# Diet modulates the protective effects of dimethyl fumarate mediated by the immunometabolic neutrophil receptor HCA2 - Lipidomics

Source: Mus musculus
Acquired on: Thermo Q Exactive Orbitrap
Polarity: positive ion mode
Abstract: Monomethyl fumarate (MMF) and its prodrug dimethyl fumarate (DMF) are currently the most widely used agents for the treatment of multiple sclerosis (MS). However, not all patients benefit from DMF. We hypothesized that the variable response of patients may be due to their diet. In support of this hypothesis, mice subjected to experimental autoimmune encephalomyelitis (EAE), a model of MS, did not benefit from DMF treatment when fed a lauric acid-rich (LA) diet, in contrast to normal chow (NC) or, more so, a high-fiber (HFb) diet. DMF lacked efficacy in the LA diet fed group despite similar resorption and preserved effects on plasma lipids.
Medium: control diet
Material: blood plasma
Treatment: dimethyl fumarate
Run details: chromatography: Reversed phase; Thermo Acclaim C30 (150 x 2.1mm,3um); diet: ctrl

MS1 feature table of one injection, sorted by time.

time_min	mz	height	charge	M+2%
21.08	918.8234	7.3e6	-	-
21.08	859.7735	7.3e6	1	-
21.08	1553.3264	7.2e6	1	-
21.08	949.7457	4.1e6	-	-
21.08	878.7197	2.9e6	-	-
21.08	1770.5490	2.3e6	-	-
21.08	911.8021	2.0e6	-	-
21.12	1792.5530	9.3e6	-	-
21.12	1366.1415	7.9e6	-	-
21.12	1549.3793	6.9e6	1	-
21.12	885.7912	5.7e6	-	-
21.12	944.8410	3.1e6	-	-
21.12	975.7605	2.5e6	-	-
21.12	966.8442	1.7e6	-	-
21.12	663.4527	1.3e6	-	-
21.17	981.8687	5.6e6	-	-
21.17	1053.9302	2.8e6	1	-
21.17	731.6451	2.4e6	-	-
21.17	1006.8774	2.0e6	-	-
21.21	2010.7763	3.7e6	-	-
21.21	285.2571	3.6e6	-	-
21.26	273.2572	5.9e6	-	-
21.26	259.2415	5.0e6	-	-
21.26	313.2883	4.9e6	-	-
21.26	838.7862	4.4e6	1	-
21.26	299.2728	3.2e6	-	-
21.26	2714.3243	2.9e6	1	-
21.26	258.2290	1.7e6	-	-
21.26	271.2416	1.3e6	-	-
21.26	869.7591	1.1e6	-	-
21.30	1325.1921	2.9e6	-	-
21.30	895.7706	2.9e6	1	-
21.30	711.5483	2.4e6	-	-
21.30	678.6202	2.3e6	-	-
21.30	921.7883	1.8e6	-	-
21.30	968.8650	1.4e6	1	-
21.30	617.5496	1.2e6	-	-
21.30	306.2501	9.2e5	-	-
21.35	942.8488	5.6e6	1	-
21.35	834.7914	4.8e6	-	-
21.35	860.8058	3.8e6	1	-
21.35	537.5244	2.9e6	-	-
21.40	631.5659	7.6e6	1	-
21.40	1394.2453	7.2e6	1	-
21.40	1404.2338	5.2e6	-	-
21.40	961.8184	3.7e6	-	-
21.44	1358.1717	8.4e6	-	-
21.44	982.8792	5.4e6	1	-
21.44	305.2469	5.2e6	-	-
21.44	1994.7490	3.8e6	-	-
21.44	1987.7821	3.6e6	1	-
21.44	912.8374	2.4e6	-	-
21.49	257.2259	6.3e6	-	-
21.49	2015.8113	4.4e6	1	74
21.49	327.3037	2.2e6	-	-
21.49	301.2883	2.1e6	-	-
21.49	737.6949	1.9e6	-	-
21.49	701.6226	1.8e6	-	-
21.49	1069.9673	1.2e6	-	-
21.54	1316.3729	8.9e6	-	-
21.54	892.8317	6.3e6	1	-
21.54	328.7966	6.0e6	2	-
21.54	329.0472	5.1e6	-	-
21.54	1314.9953	4.6e6	-	-
21.54	898.7853	2.9e6	-	-
21.54	261.2571	2.2e6	-	-
21.54	274.2604	1.5e6	-	-
21.54	314.2912	1.4e6	-	-
21.58	698.5918	9.2e6	-	-
21.58	918.8477	8.6e6	1	-
21.58	2618.3327	5.8e6	1	50
21.58	944.8625	5.2e6	1	-
21.58	866.8161	3.3e6	-	-
21.58	563.5399	2.6e6	-	-
21.63	565.5553	8.4e6	1	-
21.63	589.5552	8.3e6	1	-
21.63	1951.7852	3.9e6	1	-
21.63	893.7934	3.0e6	1	-
21.63	1312.1887	2.9e6	-	-
21.63	2004.8169	2.5e6	1	-
21.63	663.6083	1.1e6	-	-
21.67	914.8534	9.3e6	1	-
21.67	744.6649	6.9e6	1	-
21.67	1308.1609	6.0e6	1	-
21.67	964.8750	5.8e6	1	-
21.67	867.7782	5.5e6	1	-
21.67	1957.7434	4.6e6	1	-
21.67	1996.7639	4.4e6	1	-
21.67	706.6492	4.2e6	-	-
21.67	970.8807	3.8e6	1	-
21.67	654.6189	3.1e6	-	-
21.67	633.5817	2.0e6	-	-
21.67	897.8271	1.9e6	1	-
21.67	1008.8971	1.6e6	-	-
21.67	1082.9663	1.1e6	-	-
21.67	372.3708	7.5e5	-	-
21.67	717.7299	6.2e5	-	-
21.72	938.8570	7.6e6	1	-
21.72	1279.2038	6.7e6	1	-
21.72	1363.2077	5.6e6	-	-
21.72	937.8192	4.9e6	-	-
21.72	911.8038	4.6e6	-	-
21.72	963.8353	3.6e6	-	-
21.72	1045.9680	3.3e6	1	-
21.72	919.8095	2.4e6	1	-
21.72	943.8092	2.3e6	-	-
21.72	607.5659	2.2e6	-	-
21.72	990.8886	1.9e6	1	-
21.72	1995.8451	1.7e6	-	-
21.72	1010.9090	1.2e6	1	-
21.72	615.5706	8.9e5	-	-
21.72	659.5981	7.8e5	-	-
21.76	989.8500	1.7e6	-	-
21.76	945.8215	1.6e6	-	-
21.76	721.6649	1.0e6	-	-
21.82	920.8621	3.9e6	1	-
21.82	972.8949	2.4e6	1	-
21.82	894.8482	2.1e6	1	-
21.82	858.8289	1.6e6	-	-
21.86	591.5708	6.0e6	1	-
21.86	287.2728	5.2e6	-	-
21.86	651.6052	4.9e6	1	-
21.86	737.6949	4.4e6	-	-
21.86	946.8793	4.1e6	1	-
21.86	942.8840	3.2e6	1	-
21.86	313.2883	2.9e6	-	-
21.86	832.8115	1.3e6	-	-
21.86	261.2569	1.1e6	-	-
21.86	258.2290	9.8e5	-	-
21.91	1299.2550	9.6e6	-	-
21.91	874.7852	7.1e6	-	-
21.91	1341.2147	6.7e6	-	-
21.91	1942.8033	5.2e6	-	-
21.91	864.8366	5.0e6	1	19
21.91	876.8002	4.9e6	-	-
21.91	1968.8173	4.5e6	-	-
21.91	900.8014	4.3e6	-	-
21.91	872.7705	4.2e6	-	-
21.91	2596.4237	4.0e6	1	-
21.91	898.7838	3.4e6	-	-
21.91	903.8187	3.1e6	-	-
21.91	259.2416	2.9e6	-	-
21.91	838.8218	2.7e6	-	-
21.91	1916.7934	2.4e6	-	-
21.91	921.8242	2.2e6	1	-
21.91	899.8420	1.6e6	1	-
21.91	869.7926	1.4e6	-	-
21.91	386.3771	1.3e6	-	-
21.91	719.5739	1.1e6	-	-
21.95	934.8793	9.2e6	1	-
21.95	1341.2935	9.0e6	1	-
21.95	993.9384	7.6e6	1	-
21.95	1929.7954	7.3e6	1	-
21.95	647.5736	6.9e6	1	-
21.95	617.5861	5.8e6	1	-
21.95	895.8089	4.2e6	1	-
21.95	992.9036	1.7e6	-	-
21.95	968.8460	9.7e5	1	-
21.95	998.9113	9.2e5	1	-
21.95	493.4797	5.4e5	-	-
22.00	986.9108	9.7e6	1	-
22.00	1905.8035	7.4e6	1	96
22.00	683.6524	7.0e6	-	-
22.00	1936.7670	6.1e6	1	-
22.00	908.8638	5.9e6	1	-
22.00	1338.2035	4.8e6	-	-
22.00	1290.2086	4.0e6	-	-
22.00	687.6043	3.9e6	1	-
22.00	1962.7794	3.9e6	1	98
22.00	966.8886	3.6e6	1	-
22.00	1961.8493	2.4e6	-	-
22.00	965.8515	1.7e6	-	-
22.00	878.8532	1.4e6	-	-
22.00	1990.7998	1.1e6	-	-
22.00	991.8671	1.1e6	-	-
22.00	1997.8517	9.9e5	-	-
22.00	939.8327	8.5e5	-	-
22.00	971.8376	6.3e5	-	-
22.00	956.9011	4.4e5	-	-
22.04	1312.1894	9.1e6	1	54
22.04	1286.1764	6.3e6	1	42
22.04	1348.2634	5.8e6	1	-
22.04	1951.7844	5.6e6	-	-
22.04	1314.2788	3.2e6	1	-
22.04	1264.1951	3.1e6	1	52
22.04	1926.7697	2.7e6	-	-
22.04	1977.7932	2.6e6	-	-
22.04	656.6340	2.5e6	1	-
22.04	1012.9266	2.3e6	1	-
22.04	904.8700	1.9e6	1	-
22.04	1352.2199	1.3e6	-	-
22.04	930.8851	1.0e6	1	-
22.04	1987.8687	9.7e5	-	-
22.04	1047.9847	9.1e5	1	-
22.04	1999.8658	6.9e5	-	-
22.04	973.8554	6.5e5	-	-
22.04	1360.2681	4.5e5	-	-
22.10	397.3827	4.1e6	-	-
22.10	948.8957	3.2e6	1	-
22.10	970.9165	2.9e6	1	-
